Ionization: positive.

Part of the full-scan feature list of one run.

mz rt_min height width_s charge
192.940 2.52 6.5e3 2 -
280.093 2.52 4.4e3 1 -
216.951 2.52 4.1e3 53 -
302.079 2.52 3.7e3 1 -
135.118 2.52 3.2e3 2 -
149.953 2.52 2.5e3 2 -
255.945 2.52 1.8e4 5 -
236.070 2.52 7.0e3 6 -
176.554 2.52 5.9e3 172 -
230.889 2.52 2.4e3 16 -
140.998 2.53 7.8e3 2 -
124.086 2.53 2.5e3 2 -
765.366 2.53 2.6e3 2 2
523.233 2.54 3.2e3 2 -
392.929 2.54 2.9e3 2 -
195.088 2.54 2.8e3 1 -
397.210 2.54 2.7e3 2 -
236.999 2.55 5.0e3 10 -
560.257 2.55 3.3e3 2 3
344.227 2.56 1.8e4 2 1
365.157 2.56 4.3e3 2 -
278.027 2.56 3.4e3 3 -
356.056 2.56 2.6e3 39 -
147.035 2.56 4.3e3 19 -
249.918 2.56 2.4e3 5 -
130.158 2.57 4.6e3 7 -
301.075 2.57 2.9e3 4 -
255.942 2.57 1.7e4 3 -
229.139 2.57 3.0e3 18 -
547.758 2.57 2.5e3 2 1
464.242 2.58 2.8e3 2 -
257.979 2.59 6.6e3 8 -
282.907 2.59 3.2e3 2 -
271.916 2.59 2.7e3 5 -
257.975 2.60 6.4e3 5 -
709.938 2.61 8.2e3 3 -
710.080 2.61 6.8e3 3 -
709.796 2.61 5.8e3 2 -
710.220 2.61 5.7e3 3 -
828.092 2.61 5.5e3 3 -
